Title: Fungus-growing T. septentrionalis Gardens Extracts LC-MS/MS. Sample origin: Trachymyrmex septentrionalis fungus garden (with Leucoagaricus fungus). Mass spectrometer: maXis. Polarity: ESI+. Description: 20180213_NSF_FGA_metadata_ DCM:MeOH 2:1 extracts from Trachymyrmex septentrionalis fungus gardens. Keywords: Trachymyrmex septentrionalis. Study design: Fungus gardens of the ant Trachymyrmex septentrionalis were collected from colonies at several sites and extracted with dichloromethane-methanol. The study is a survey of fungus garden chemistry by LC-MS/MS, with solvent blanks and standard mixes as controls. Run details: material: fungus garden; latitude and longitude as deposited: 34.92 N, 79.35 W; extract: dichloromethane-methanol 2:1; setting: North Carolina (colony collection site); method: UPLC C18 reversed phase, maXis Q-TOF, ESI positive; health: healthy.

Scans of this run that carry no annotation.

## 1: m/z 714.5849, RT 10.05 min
TALL [above 40% of base peak]: [239.0543 241.0674]
MEDIUM [10-40%]: [135.0806 221.0512 222.0320 242.0909 257.0601 257.2227 295.1169 452.0247]

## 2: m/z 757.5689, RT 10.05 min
TALL [above 40% of base peak]: [757.5678]
MEDIUM [10-40%]: [515.3833 645.4433]
SHORT [below 10%]: [388.2420 431.2588 432.2282 433.2325 646.4401 691.5067 755.5241]

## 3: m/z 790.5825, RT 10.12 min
TALL [above 40% of base peak]: [790.5767]
MEDIUM [10-40%]: [678.4478 786.5660 787.5807 788.5874]
SHORT [below 10%]: [115.0676 144.0580 323.2181 774.5400 787.0582]

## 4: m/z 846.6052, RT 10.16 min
TALL [above 40% of base peak]: [846.6066]
MEDIUM [10-40%]: [564.3475]
SHORT [below 10%]: [138.0520 173.0946 282.9732 336.2650 592.2965 785.5739 812.9660 844.0916]

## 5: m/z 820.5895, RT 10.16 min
TALL [above 40% of base peak]: [820.5980]
MEDIUM [10-40%]: [138.0520 168.0668 204.0823 539.3336]
SHORT [below 10%]: [144.0615 186.0769 227.0195 353.2906 509.0457]

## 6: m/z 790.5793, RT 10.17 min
TALL [above 40% of base peak]: [790.5825]
MEDIUM [10-40%]: [678.4539]
SHORT [below 10%]: [379.1327 391.2542 408.2326 473.0235 548.3920 549.4089 786.6072 787.6165]

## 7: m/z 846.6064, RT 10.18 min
TALL [above 40% of base peak]: [846.6074]
MEDIUM [10-40%]: [115.9666 168.0665 227.0809 255.8923 404.1680 564.3464 686.1360 713.3251 844.5869]

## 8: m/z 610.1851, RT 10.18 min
TALL [above 40% of base peak]: [221.0841 355.0695]
MEDIUM [10-40%]: [239.0949 266.9995 281.0498 285.0071 299.0601 356.0706 357.0687 400.9839]

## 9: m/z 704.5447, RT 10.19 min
TALL [above 40% of base peak]: [286.1438 304.1572 322.1636 434.2874 704.5348]
MEDIUM [10-40%]: [190.1207 287.1421 350.1591 435.2984 462.2849]

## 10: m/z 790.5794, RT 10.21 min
TALL [above 40% of base peak]: [790.5803]
MEDIUM [10-40%]: [235.1257 347.0320 548.3392 548.3800 622.0371 733.5287 748.5223 786.5657 787.5780]

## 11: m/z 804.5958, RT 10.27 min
TALL [above 40% of base peak]: [804.5963]
MEDIUM [10-40%]: [692.4493]
SHORT [below 10%]: [166.0948 207.1678 211.0022 260.1118 479.2295 691.4465 802.5715 802.7592]

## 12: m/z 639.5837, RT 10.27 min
TALL [above 40% of base peak]: [639.5792]
SHORT [below 10%]: [115.0887 116.0673 187.0056 205.1523 209.1922 216.9156 521.3065 553.3392 638.0733]

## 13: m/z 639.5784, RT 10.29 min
TALL [above 40% of base peak]: [639.5836]
SHORT [below 10%]: [115.0879 161.1410 219.2052 282.1770 301.0725 328.0476 392.9818 458.0050 471.2791]

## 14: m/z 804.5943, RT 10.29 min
TALL [above 40% of base peak]: [804.5947]
MEDIUM [10-40%]: [265.1160]
SHORT [below 10%]: [406.2115 522.1843 575.2969 619.2799 633.4153 676.5673 677.9575 693.4689]

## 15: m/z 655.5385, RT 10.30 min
TALL [above 40% of base peak]: [373.2820 655.5436]
MEDIUM [10-40%]: [374.2845]
SHORT [below 10%]: [117.9596 293.1061 293.1789 302.9210 368.9945 373.3493 375.3005]

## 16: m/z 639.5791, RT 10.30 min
TALL [above 40% of base peak]: [639.5836]
MEDIUM [10-40%]: [469.9794 554.4857]
SHORT [below 10%]: [124.0878 163.0994 177.1048 201.1145 216.9085 271.1867 341.2684]

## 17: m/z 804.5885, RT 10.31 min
TALL [above 40% of base peak]: [804.5849]
MEDIUM [10-40%]: [124.0808 173.1522 266.2025 407.2215 487.0876 594.8363 664.3174 741.5064 766.9969]

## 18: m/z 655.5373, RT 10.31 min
TALL [above 40% of base peak]: [373.2807 655.5329]
MEDIUM [10-40%]: [374.2914]
SHORT [below 10%]: [125.1290 215.1669 290.1162 373.2360 484.9707 560.8798 652.5731]

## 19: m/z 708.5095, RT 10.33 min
TALL [above 40% of base peak]: [495.2663 551.3303 607.3923 663.4527]
MEDIUM [10-40%]: [439.2014 496.2723 552.3333 608.3943 664.4595 665.4620]

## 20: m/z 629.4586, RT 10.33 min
TALL [above 40% of base peak]: [629.4548]
MEDIUM [10-40%]: [257.0035 561.9734 585.4050 589.4284 626.2975]
SHORT [below 10%]: [112.9999 259.2421 304.2464 568.9377]

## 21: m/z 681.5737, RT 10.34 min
TALL [above 40% of base peak]: [495.2689 551.3224 552.3286 607.3893]
MEDIUM [10-40%]: [115.0844 351.2992 369.3090 496.2698 608.3882 663.4479]

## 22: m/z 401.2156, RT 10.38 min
TALL [above 40% of base peak]: [352.6770]
MEDIUM [10-40%]: [117.9566 353.1805 353.6791 354.1753 354.6866]
SHORT [below 10%]: [147.1291 250.0619 264.0754 355.6647]

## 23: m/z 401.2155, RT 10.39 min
TALL [above 40% of base peak]: [352.6718 353.6734 354.1732]
MEDIUM [10-40%]: [115.9627 185.9719 191.1403 248.0640 258.0559 260.0836 353.1716]

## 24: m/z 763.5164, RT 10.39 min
TALL [above 40% of base peak]: [101.0706]
MEDIUM [10-40%]: [97.0755 102.0676 663.4373]
SHORT [below 10%]: [101.0179 101.0371 208.9791 283.0187 607.3885 664.3124]

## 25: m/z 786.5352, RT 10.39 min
TALL [above 40% of base peak]: [124.0847]
MEDIUM [10-40%]: [123.0856 125.0815 495.2643 551.3258 607.3921 664.4629]
SHORT [below 10%]: [149.1262 496.2600 663.4455]

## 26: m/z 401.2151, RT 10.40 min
TALL [above 40% of base peak]: [352.6763 353.6742]
MEDIUM [10-40%]: [115.9631 167.9966 233.9936 298.9665 341.0270 349.9835 350.9907 353.1832]

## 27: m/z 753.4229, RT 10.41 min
TALL [above 40% of base peak]: [685.4310 686.4381]
MEDIUM [10-40%]: [446.9865 551.3286 607.3953 648.4321 687.4364 691.4258 697.4403 734.4799]

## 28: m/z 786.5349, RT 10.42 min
TALL [above 40% of base peak]: [124.0860]
MEDIUM [10-40%]: [125.0791 343.9460 495.2603 551.3237 552.3227 607.3824]
SHORT [below 10%]: [121.0722 123.0884 413.2582]

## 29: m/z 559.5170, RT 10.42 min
TALL [above 40% of base peak]: [559.5099]
MEDIUM [10-40%]: [519.0232]
SHORT [below 10%]: [189.0493 236.9265 254.9682 304.9924 365.2060 384.2532 423.1238 433.1706]

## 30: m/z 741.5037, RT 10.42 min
TALL [above 40% of base peak]: [741.5132]
MEDIUM [10-40%]: [685.4474]
SHORT [below 10%]: [129.9838 214.0377 342.0135 390.2563 483.1008 525.0093 686.4411 691.4106]

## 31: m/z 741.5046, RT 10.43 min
TALL [above 40% of base peak]: [741.5101]
MEDIUM [10-40%]: [685.4373]
SHORT [below 10%]: [380.2433 493.2556 572.5026 594.4900 653.4371 697.4391 739.1740 739.4810]

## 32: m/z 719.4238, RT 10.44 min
TALL [above 40% of base peak]: [495.2674 551.3340 719.4174]
MEDIUM [10-40%]: [495.3958 552.3026 552.3434 607.3903 620.3160 663.4523 667.8062]

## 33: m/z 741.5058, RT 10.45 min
TALL [above 40% of base peak]: [741.5149]
SHORT [below 10%]: [177.1618 235.1134 243.1376 355.1390 493.2709 559.5242 615.4575 673.3618 685.4305]

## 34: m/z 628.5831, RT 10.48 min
TALL [above 40% of base peak]: [628.5833]
MEDIUM [10-40%]: [353.2890 559.5140 560.5209]
SHORT [below 10%]: [115.0846 255.1116 350.2856 369.3154 491.0928 626.5745]

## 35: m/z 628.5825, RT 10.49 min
TALL [above 40% of base peak]: [628.5855]
MEDIUM [10-40%]: [367.3637 369.3061 559.5176 560.5441]
SHORT [below 10%]: [97.1052 301.1612 337.1057 340.2302 405.2867]

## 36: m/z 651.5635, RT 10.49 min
TALL [above 40% of base peak]: [115.0843 367.3595]
MEDIUM [10-40%]: [97.0992 139.1076 221.1567 238.2183 265.9031 606.5887 648.4410 651.5541]

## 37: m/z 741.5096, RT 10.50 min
TALL [above 40% of base peak]: [741.5090]
SHORT [below 10%]: [129.9872 158.9630 304.9924 359.2473 685.4432 697.4948 716.1863 738.7846 739.8019]

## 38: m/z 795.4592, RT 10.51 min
TALL [above 40% of base peak]: [795.4627]
MEDIUM [10-40%]: [158.0173 263.0374 293.0741 439.2057 493.0649 607.4075 793.4976 793.5776]
SHORT [below 10%]: [614.9193]

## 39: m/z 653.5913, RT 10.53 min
TALL [above 40% of base peak]: [653.5987]
MEDIUM [10-40%]: [115.0838 351.3004 651.5627]
SHORT [below 10%]: [119.9537 237.2211 276.2804 369.3141 651.4265 651.8332]

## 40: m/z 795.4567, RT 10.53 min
TALL [above 40% of base peak]: [795.4517]
MEDIUM [10-40%]: [133.0729 167.9977 207.0612 283.2651 323.1452 343.0529 538.0279 594.4954 722.1199]

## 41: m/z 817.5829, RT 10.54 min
TALL [above 40% of base peak]: [817.5860]
MEDIUM [10-40%]: [226.9501 263.1204 460.9812 669.3924 685.4332 705.4570 773.4495 814.5195 816.0649]

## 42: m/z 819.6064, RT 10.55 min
TALL [above 40% of base peak]: [817.5724]
MEDIUM [10-40%]: [240.9603 247.0280 306.2164 686.4370 705.4564 706.4518 707.4702 708.5483 761.6097]

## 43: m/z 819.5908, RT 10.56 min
TALL [above 40% of base peak]: [817.5824 819.5967]
MEDIUM [10-40%]: [549.0235]
SHORT [below 10%]: [173.1004 241.0503 314.0905 578.3765 647.5638 685.4387 816.5747]

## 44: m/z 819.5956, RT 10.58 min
TALL [above 40% of base peak]: [819.5975]
MEDIUM [10-40%]: [707.4716 817.5734]
SHORT [below 10%]: [297.0769 341.1934 595.3633 673.4332 685.4435 706.1841 776.4714]

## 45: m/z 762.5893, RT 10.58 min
TALL [above 40% of base peak]: [762.5818]
MEDIUM [10-40%]: [117.9627 336.1814 538.3524 604.4464 606.4647 607.4785 650.4579 759.5245 760.5400]

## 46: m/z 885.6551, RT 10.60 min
TALL [above 40% of base peak]: [885.6639]
MEDIUM [10-40%]: [124.0785 184.8860 226.9449 307.1238 343.0102 475.1184 548.8995 818.9774 819.5883]

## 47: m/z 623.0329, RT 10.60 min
TALL [above 40% of base peak]: [540.0049 623.0328]
MEDIUM [10-40%]: [331.9514 393.9680 413.9762 455.9950 475.9886 477.9946 558.0160 559.0236]

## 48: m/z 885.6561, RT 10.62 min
TALL [above 40% of base peak]: [885.6529]
MEDIUM [10-40%]: [158.9592 193.0799 204.0547 359.0676 432.9882 559.2746 643.5020 819.6169 883.3782]

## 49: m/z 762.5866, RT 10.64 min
TALL [above 40% of base peak]: [762.5921]
MEDIUM [10-40%]: [336.2253 362.1885 492.3203 494.3365 495.3521 550.4238 606.4779 650.4611]
SHORT [below 10%]: [696.5358]

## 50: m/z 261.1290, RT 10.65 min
TALL [above 40% of base peak]: [261.1309]
MEDIUM [10-40%]: [156.0777 169.9826 174.9995 199.9988 202.8704]
SHORT [below 10%]: [230.8356]

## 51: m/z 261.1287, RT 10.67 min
TALL [above 40% of base peak]: [261.1288]
MEDIUM [10-40%]: [187.1015]
SHORT [below 10%]: [150.0308 150.0983 162.0863 167.0644 184.0981 188.1148 222.1179 228.8896]

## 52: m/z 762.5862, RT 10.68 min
TALL [above 40% of base peak]: [762.5958]
MEDIUM [10-40%]: [336.2192 382.2293 492.3427 494.3504 606.4709 650.4707]
SHORT [below 10%]: [260.1288 337.2153 448.3412]

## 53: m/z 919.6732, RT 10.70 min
TALL [above 40% of base peak]: [919.6724]
MEDIUM [10-40%]: [246.9967 311.1075 340.2777 383.3545 402.1806 465.3377 516.8844 916.6875 917.2068]

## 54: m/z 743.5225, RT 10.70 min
TALL [above 40% of base peak]: [195.0009 743.5213]
MEDIUM [10-40%]: [302.2089 370.3025 701.4404]
SHORT [below 10%]: [284.9706 365.1245 551.4934 639.0913 741.5132]

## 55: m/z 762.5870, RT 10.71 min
TALL [above 40% of base peak]: [762.5882]
MEDIUM [10-40%]: [362.1961 494.3475 606.4706 650.4550 651.4715]
SHORT [below 10%]: [320.2292 336.2139 496.3562 604.4550]

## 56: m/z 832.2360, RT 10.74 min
TALL [above 40% of base peak]: [239.0918 281.0504 299.0587 355.0686 356.0763 415.0274]
MEDIUM [10-40%]: [167.0530 240.0988 359.0366 429.0892]

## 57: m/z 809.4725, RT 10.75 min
TALL [above 40% of base peak]: [809.4642]
SHORT [below 10%]: [145.0973 401.9779 503.2103 510.8204 698.9460 744.1348 758.1955 806.5632 806.6201]

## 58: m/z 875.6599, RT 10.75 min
TALL [above 40% of base peak]: [875.6581]
MEDIUM [10-40%]: [241.0035 344.0812 435.2942 480.7878 512.1497 609.4086 873.0884 873.6341 874.0907]

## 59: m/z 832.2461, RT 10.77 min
TALL [above 40% of base peak]: [221.0829 281.0505 355.0716]
MEDIUM [10-40%]: [149.0412 225.0407 239.0918 299.0598 301.0592 356.0653 357.0660]

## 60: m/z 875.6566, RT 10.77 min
TALL [above 40% of base peak]: [875.6663]
MEDIUM [10-40%]: [158.9637 564.8656 810.4619 872.5941]
SHORT [below 10%]: [265.9630 808.9927 831.8405 872.8809 873.7165]

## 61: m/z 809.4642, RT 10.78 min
TALL [above 40% of base peak]: [809.4673]
SHORT [below 10%]: [170.9986 195.1041 256.0796 267.0791 637.0813 740.4880 754.4396 806.6147 807.5753]

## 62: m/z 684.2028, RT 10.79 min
TALL [above 40% of base peak]: [341.0157 355.0684 359.0261 429.0866]
MEDIUM [10-40%]: [149.0437 225.0397 239.0928 281.0477 343.0316 430.0889]

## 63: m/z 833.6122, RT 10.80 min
TALL [above 40% of base peak]: [267.0854 285.0931 833.6141]
MEDIUM [10-40%]: [221.0827 239.0914 281.0534 355.0712 356.0628 748.5622 831.5918]

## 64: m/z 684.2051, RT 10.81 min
TALL [above 40% of base peak]: [239.0929 341.0145 355.0673 359.0262 360.0253 429.0907]
MEDIUM [10-40%]: [221.0818 285.0084 299.0594 418.9958]

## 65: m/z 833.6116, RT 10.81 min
TALL [above 40% of base peak]: [267.0815 831.6200 833.6119]
MEDIUM [10-40%]: [221.0812 281.0525 285.0960 661.4749 720.4711 721.4779 773.5878]

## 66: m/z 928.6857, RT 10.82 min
TALL [above 40% of base peak]: [928.6929]
MEDIUM [10-40%]: [926.6638]
SHORT [below 10%]: [279.1669 301.1556 318.1518 383.1431 401.2595 494.0556 584.9986 925.3149]

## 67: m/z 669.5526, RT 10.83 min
TALL [above 40% of base peak]: [669.5549]
MEDIUM [10-40%]: [121.1041 218.9290 226.9433 242.0484 322.1714 351.2952 629.6006 666.7017 667.5489]

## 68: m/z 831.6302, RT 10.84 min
TALL [above 40% of base peak]: [831.6254]
MEDIUM [10-40%]: [147.0607 183.0991 220.0694 221.0845 225.0433 267.0825 285.0997 609.3940]
SHORT [below 10%]: [416.0231]

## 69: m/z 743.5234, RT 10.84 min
TALL [above 40% of base peak]: [743.5173]
MEDIUM [10-40%]: [162.9971 195.0006 301.0849 346.9510 437.0408 519.1635]
SHORT [below 10%]: [368.2139 551.4828 614.9882]

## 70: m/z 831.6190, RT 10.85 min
TALL [above 40% of base peak]: [221.0804 249.0716 355.0673 356.0690 415.0407 430.0836 447.3215 557.9342 683.4151 700.3173]

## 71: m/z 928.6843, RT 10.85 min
TALL [above 40% of base peak]: [928.6722]
MEDIUM [10-40%]: [145.0846 211.1994 279.0674 302.9712 362.1595 641.2642 709.9988 926.6555 926.7028]

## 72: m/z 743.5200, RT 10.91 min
TALL [above 40% of base peak]: [194.9993 743.5212]
MEDIUM [10-40%]: [121.9573 164.9753 165.1581 526.9838 629.1883 678.9839 740.0936 741.5266]

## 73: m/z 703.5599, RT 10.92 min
TALL [above 40% of base peak]: [226.9534 703.5537]
MEDIUM [10-40%]: [121.9557 137.0659 137.0852 167.9968 323.0876 635.5154 663.0466 701.5434]

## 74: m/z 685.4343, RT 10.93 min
TALL [above 40% of base peak]: [685.4310]
MEDIUM [10-40%]: [98.0611 115.0822 216.9243 254.9794 281.0515 341.0354 370.3666 682.2773 682.6284]

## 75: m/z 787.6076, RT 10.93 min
TALL [above 40% of base peak]: [787.6039]
MEDIUM [10-40%]: [157.1183 385.0312 406.9821 445.1820 701.0701 764.8568 777.5464 784.1255 784.4864]

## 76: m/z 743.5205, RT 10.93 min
TALL [above 40% of base peak]: [194.9987 743.5206]
MEDIUM [10-40%]: [101.0590 142.9395 179.0327 269.0196 332.9720 413.0807 703.0303 740.1342]

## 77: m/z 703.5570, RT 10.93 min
TALL [above 40% of base peak]: [137.0646 158.9618 254.9231 391.3020 587.0414 703.5618]
MEDIUM [10-40%]: [147.1190 222.9263 359.2293 636.9796]

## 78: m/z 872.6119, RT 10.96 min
TALL [above 40% of base peak]: [872.6083]
MEDIUM [10-40%]: [208.1178 229.0983 764.9995 791.0079 870.5800]
SHORT [below 10%]: [430.1911 736.0083 753.5156 809.4204]

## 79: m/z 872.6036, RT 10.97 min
TALL [above 40% of base peak]: [226.9481 734.9365 868.8536 872.6161]
MEDIUM [10-40%]: [157.1141 430.9070 634.0151 743.0296 807.1259 841.5792]

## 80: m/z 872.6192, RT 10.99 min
TALL [above 40% of base peak]: [351.2151 396.1468 593.0550 665.0188 671.1614 671.5858 724.5885 772.6542 792.9532 811.0336]

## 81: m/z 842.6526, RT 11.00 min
TALL [above 40% of base peak]: [842.6533]
MEDIUM [10-40%]: [730.5281 840.6310]
SHORT [below 10%]: [191.1379 226.9503 308.0476 333.2066 404.2527 477.3224 735.0842]

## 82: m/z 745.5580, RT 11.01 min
TALL [above 40% of base peak]: [745.5590]
MEDIUM [10-40%]: [195.0022 521.3068 633.4316 634.4340 743.5720]
SHORT [below 10%]: [226.9494 459.3089 551.5085 633.3118]

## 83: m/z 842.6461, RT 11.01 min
TALL [above 40% of base peak]: [842.6458]
MEDIUM [10-40%]: [730.5300 840.6248]
SHORT [below 10%]: [229.0112 239.0619 341.9576 425.3055 483.0010 691.9828 731.5355]

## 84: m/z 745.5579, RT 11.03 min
TALL [above 40% of base peak]: [745.5596]
MEDIUM [10-40%]: [633.4306 634.4341]
SHORT [below 10%]: [109.1086 195.0011 409.1874 503.3097 521.3055 522.3221 743.5742]

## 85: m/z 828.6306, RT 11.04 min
TALL [above 40% of base peak]: [391.2824 828.6372]
MEDIUM [10-40%]: [194.1252 222.1561 392.2822]
SHORT [below 10%]: [179.1058 378.2735 393.2958 575.4185 825.4849]

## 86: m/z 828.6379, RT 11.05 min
TALL [above 40% of base peak]: [391.2821 828.6282]
MEDIUM [10-40%]: [222.1586 379.2775 392.2865 575.4313 576.4294]
SHORT [below 10%]: [135.1123 226.9452 378.2827]

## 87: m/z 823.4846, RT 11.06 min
TALL [above 40% of base peak]: [823.4874]
MEDIUM [10-40%]: [230.0141 260.0966 442.2659 482.0446 511.2483 600.9837 610.4483 759.5928 821.0682]

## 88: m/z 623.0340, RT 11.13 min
TALL [above 40% of base peak]: [477.9828 539.9972 623.0329]
MEDIUM [10-40%]: [267.9384 289.9350 393.9767 415.9792 457.9850 540.0474 541.0096]

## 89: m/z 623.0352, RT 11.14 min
TALL [above 40% of base peak]: [540.0090 623.0273]
MEDIUM [10-40%]: [393.9696 413.9861 415.9825 457.9799 475.9947 477.9866 541.0040 558.0200]

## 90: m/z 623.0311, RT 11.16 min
TALL [above 40% of base peak]: [477.9900 540.0121 623.0336]
MEDIUM [10-40%]: [227.9274 331.9579 393.9742 416.0304 455.9875 475.9933 558.0287]

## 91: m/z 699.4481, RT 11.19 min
TALL [above 40% of base peak]: [699.4562]
MEDIUM [10-40%]: [200.9513 204.9878 250.9395 561.5363 576.5225 589.9982 653.3383 697.3411 697.4314]

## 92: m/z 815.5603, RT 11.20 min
TALL [above 40% of base peak]: [747.5803 748.5676]
MEDIUM [10-40%]: [180.9567 226.8589 286.9848 352.1476 515.3822 709.4659 748.4948 769.9970]

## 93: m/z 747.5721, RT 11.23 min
TALL [above 40% of base peak]: [745.5593 747.5721]
MEDIUM [10-40%]: [521.3143 633.4321 635.4553]
SHORT [below 10%]: [195.0027 523.3242 634.4467 636.4439 745.4923]

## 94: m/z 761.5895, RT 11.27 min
TALL [above 40% of base peak]: [761.5918]
MEDIUM [10-40%]: [192.1403 210.9919 214.9758 226.9505 325.2021 541.0135 700.5664 701.5886 759.5790]

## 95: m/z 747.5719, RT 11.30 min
TALL [above 40% of base peak]: [745.5552 747.5793]
MEDIUM [10-40%]: [158.9637 195.0008 633.4436 635.4440 743.5201 744.1500 744.5240 744.8307]

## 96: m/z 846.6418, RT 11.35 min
TALL [above 40% of base peak]: [846.6425]
SHORT [below 10%]: [186.0434 194.0690 449.2197 469.2068 492.3238 545.0811 604.4492 608.9988 822.9056]

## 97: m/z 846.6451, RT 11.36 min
TALL [above 40% of base peak]: [846.6398]
MEDIUM [10-40%]: [734.5204 844.0678 845.1030]
SHORT [below 10%]: [130.9432 309.2730 317.1914 367.1976 617.3953 711.1900]

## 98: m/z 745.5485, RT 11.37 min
TALL [above 40% of base peak]: [195.0000 743.5185 745.5534]
MEDIUM [10-40%]: [101.0695 261.1234 500.0692 521.3026 633.4348 635.4543 710.8228]

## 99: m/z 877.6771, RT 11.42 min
TALL [above 40% of base peak]: [877.6762]
MEDIUM [10-40%]: [202.9501 226.9466 233.0043 319.1113 554.3780 558.9769 561.0167]
SHORT [below 10%]: [230.9805 611.0508]

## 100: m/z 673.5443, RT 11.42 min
TALL [above 40% of base peak]: [673.5408]
MEDIUM [10-40%]: [226.9557 299.1212 324.0206 414.2187 468.9933 594.9843 609.0654 669.5390 671.5274]

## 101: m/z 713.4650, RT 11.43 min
TALL [above 40% of base peak]: [713.4673]
MEDIUM [10-40%]: [633.9715 711.5120]
SHORT [below 10%]: [177.0116 335.2024 379.3369 449.0892 509.2983 510.9442 710.5623]

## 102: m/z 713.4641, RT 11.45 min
TALL [above 40% of base peak]: [713.4684]
MEDIUM [10-40%]: [124.1140 195.9990 313.0799 396.2718 463.1558 553.3361 554.5043 643.5202 711.5433]

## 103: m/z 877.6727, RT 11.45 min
TALL [above 40% of base peak]: [877.6805]
MEDIUM [10-40%]: [359.2300 558.9533 679.4272 723.0005 831.5322]
SHORT [below 10%]: [458.9666 490.1379 799.0409 875.6998]

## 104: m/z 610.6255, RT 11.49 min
TALL [above 40% of base peak]: [282.2794 310.3085]
MEDIUM [10-40%]: [281.2922 283.2782 299.2965 300.3043 309.3200 311.3090 327.3329 609.0745]

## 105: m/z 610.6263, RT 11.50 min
TALL [above 40% of base peak]: [282.2805 310.3131]
MEDIUM [10-40%]: [299.3063 309.3233 327.3309 328.3384 574.3439]
SHORT [below 10%]: [283.2844 588.3868 608.9365]

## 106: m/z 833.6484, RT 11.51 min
TALL [above 40% of base peak]: [833.6437]
MEDIUM [10-40%]: [115.9584 141.0674 141.0975 147.0900 240.9939 423.1295 613.1954 674.5281 787.6467]

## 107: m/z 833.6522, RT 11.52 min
TALL [above 40% of base peak]: [129.9869 176.0732 189.1483 226.9503 244.9396 276.9771 344.2226 369.1974 719.4667 767.4871]

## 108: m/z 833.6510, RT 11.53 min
TALL [above 40% of base peak]: [833.6475]
MEDIUM [10-40%]: [103.0137 420.8871 619.4139 633.0297]
SHORT [below 10%]: [212.9801 363.1354 588.5509 689.5212 723.8686]

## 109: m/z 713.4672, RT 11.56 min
TALL [above 40% of base peak]: [713.4623]
SHORT [below 10%]: [163.1156 171.9966 198.9865 244.1691 315.0917 435.0121 497.2859 593.0332 632.0388]

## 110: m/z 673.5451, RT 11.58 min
TALL [above 40% of base peak]: [673.5424]
MEDIUM [10-40%]: [237.1846 373.2854 498.9652 531.9524 539.4745 545.3165 587.5536 604.5135 647.4205]

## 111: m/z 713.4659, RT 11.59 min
TALL [above 40% of base peak]: [713.4711]
SHORT [below 10%]: [119.9468 170.9605 208.1030 239.1112 302.1390 506.2758 514.9901 644.5298 711.4597]

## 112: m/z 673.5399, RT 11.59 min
TALL [above 40% of base peak]: [673.5405]
MEDIUM [10-40%]: [137.0723 210.0801 272.9711 307.0572 559.4244 656.5355 669.9279 670.5474 671.4968]

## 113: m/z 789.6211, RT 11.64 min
TALL [above 40% of base peak]: [789.6263]
MEDIUM [10-40%]: [207.1448 709.3709 744.8627]
SHORT [below 10%]: [132.9855 161.0191 327.2429 472.9684 517.1453 651.8077]

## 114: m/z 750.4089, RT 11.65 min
TALL [above 40% of base peak]: [709.3843 710.3849 711.3789]
MEDIUM [10-40%]: [712.3816]
SHORT [below 10%]: [695.3550 709.4970 712.4328 713.3910 713.4598]

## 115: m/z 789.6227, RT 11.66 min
TALL [above 40% of base peak]: [789.6144]
MEDIUM [10-40%]: [101.0701 226.9551 310.2696 466.9487 709.3771]
SHORT [below 10%]: [353.2050 362.9811 588.5551 764.2123]

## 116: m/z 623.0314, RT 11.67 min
TALL [above 40% of base peak]: [540.0064 623.0369]
MEDIUM [10-40%]: [158.9638 289.9363 351.9626 393.9738 476.0091 477.9849 541.0071 558.0203]

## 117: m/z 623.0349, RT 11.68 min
TALL [above 40% of base peak]: [393.9728 540.0024 623.0322]
MEDIUM [10-40%]: [115.0865 125.9925 351.9637 477.9874 541.0286 558.0141 559.0160]

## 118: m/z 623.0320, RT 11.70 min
TALL [above 40% of base peak]: [393.9698 477.9860 540.0051 623.0318]
MEDIUM [10-40%]: [115.0846 125.9944 319.1739 455.9861 476.0013 558.0166]
